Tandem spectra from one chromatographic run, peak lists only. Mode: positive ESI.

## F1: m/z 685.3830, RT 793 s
105.0712 59.3
158.1384 51.4
166.1373 48.0
191.1296 47.5
195.1292 55.9
199.0946 46.9
205.0626 48.6
218.0686 45.8
223.0673 50.3
227.0228 100.0
239.0918 55.4
256.8191 51.4
262.0736 43.5
275.0427 46.9
279.1584 62.7
295.1427 50.3
321.2504 45.8
359.0454 53.7
420.1158 49.1
430.1136 46.9
443.3040 52.0
456.9414 50.3
459.4152 55.9
461.2368 52.0
509.3503 49.7
592.2919 51.4
609.3931 78.0
616.5835 44.6

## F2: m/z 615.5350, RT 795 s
117.0916 20.2
123.0483 23.9
141.0920 20.9
177.0938 38.7
179.0719 22.2
179.1016 34.7
181.0827 24.9
197.0758 21.2
215.1447 24.9
221.1237 26.3
235.1307 23.1
239.1208 29.1
255.1932 24.1
299.0585 24.9
300.0628 29.3
315.0791 22.4
316.9918 26.8
355.0704 21.9
356.0583 22.2
406.3681 27.3
479.2747 22.7
513.4062 20.7
559.5179 100.0
560.5187 24.4
573.3499 23.9
581.4324 22.2
613.3765 22.7
613.5475 20.4

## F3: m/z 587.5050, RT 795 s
95.0846 48.3
111.0797 46.1
121.1008 51.1
143.1034 55.0
195.0639 52.2
197.0730 51.1
205.0754 45.6
208.1376 66.1
217.1148 58.9
227.0668 61.7
235.1273 41.7
238.1270 40.6
239.0531 41.1
247.1959 40.6
257.0799 40.0
261.2258 61.7
285.2714 42.8
317.0227 61.1
371.1917 44.5
471.2129 50.0
527.2781 41.7
529.4153 40.0
529.4552 40.0
558.0103 100.0
565.3812 43.3
585.3691 75.0
585.4458 41.1
585.4988 93.9

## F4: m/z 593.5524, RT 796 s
102.0737 6.6
109.0813 5.6
118.9699 4.5
121.0623 4.5
123.0355 4.8
173.0206 4.2
179.0631 4.2
213.0929 4.7
233.9997 4.7
246.0943 8.5
265.1371 4.2
275.1190 5.3
282.2718 4.6
309.3265 28.0
310.3084 100.0
311.3102 20.6
312.3174 6.1
316.9895 10.2
327.3333 27.1
328.3401 5.5
335.1295 5.0
381.2805 7.2
382.2819 4.4
457.2871 4.7
479.2458 4.4
547.2437 4.7
550.3383 4.4
591.3845 6.7

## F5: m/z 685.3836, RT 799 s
175.1427 19.7
239.0961 21.0
295.1472 19.5
316.9990 30.8
440.2098 41.1
495.2471 31.1
495.2797 39.0
496.2753 100.0
497.2851 35.0
552.3339 42.9
553.3394 66.5
554.3491 25.3
567.2152 19.2
608.3815 32.7
609.3972 52.6
664.4466 22.6
665.4542 25.8
666.4800 26.9
682.2769 21.0

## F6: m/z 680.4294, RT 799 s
383.1370 4.4
439.2008 16.4
495.2644 100.0
496.2689 26.2
497.2766 4.9
551.3271 92.4
552.3295 28.5
553.3295 4.9
607.3899 75.5
608.3931 23.7
609.3973 11.5
663.4537 44.0
664.4521 17.1
665.4607 5.3

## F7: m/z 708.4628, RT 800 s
439.1989 10.7
495.1981 4.8
495.2613 66.1
496.2716 23.0
551.3295 70.9
552.3323 30.0
553.3413 4.7
607.3876 100.0
608.3920 42.3
663.4561 55.1
664.4629 19.8
665.4538 8.2
687.4427 5.8
706.5074 4.1

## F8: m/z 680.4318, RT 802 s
439.2033 21.4
440.2043 6.8
495.2666 100.0
496.2725 30.4
551.3303 95.3
552.3338 36.7
553.3348 6.9
607.3917 64.8
608.3951 30.7
609.4025 6.9
663.4521 44.5
664.4538 12.8
665.4576 5.1

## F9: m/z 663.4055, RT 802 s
383.1415 10.8
439.2039 34.8
440.2055 7.9
441.2156 4.3
495.2659 100.0
496.2676 32.9
497.2684 5.2
551.3270 70.8
552.3322 25.5
553.3308 5.7
607.3876 31.8
608.3956 14.5

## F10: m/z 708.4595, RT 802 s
439.2039 17.7
440.2029 8.5
495.2678 83.4
496.2657 42.3
497.2674 6.2
551.3276 95.7
552.3320 30.7
553.3318 10.6
607.3297 4.5
607.3916 100.0
608.3962 38.4
609.3871 7.7
663.4588 64.1
664.4577 31.7
665.4644 9.9

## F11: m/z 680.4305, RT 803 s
439.2021 20.4
440.2052 6.5
495.2649 100.0
496.2697 27.9
497.2712 5.6
551.3265 87.5
552.3309 28.6
553.3316 6.4
607.3895 64.9
608.3925 27.9
609.3937 4.5
663.4519 37.2
664.4542 19.9
665.4584 4.1

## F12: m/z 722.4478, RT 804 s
289.2484 4.5
383.2549 4.3
439.2039 11.9
495.2694 26.5
496.2643 13.2
513.2274 4.5
551.3269 38.4
552.3307 18.6
553.3397 9.4
607.3893 39.7
608.3482 4.8
608.3931 19.0
609.3970 6.3
610.4244 4.1
663.4551 22.2
664.4581 9.2
685.4312 100.0
686.4365 5.5
704.9922 5.2

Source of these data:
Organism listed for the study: Colostethus panamansis
MS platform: maXis
Study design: Bacterial isolates cultured from the skin of Panamanian rocket frogs were extracted and profiled by LC-MS/MS to map metabolites onto a 3D frog model. Isolates come from dorsal and ventral body regions of four frogs. Controls include an R2A medium blank and pure compounds.
Medium: R2A broth
Setting: dorsal skin
Extract: ethyl acetate
Title: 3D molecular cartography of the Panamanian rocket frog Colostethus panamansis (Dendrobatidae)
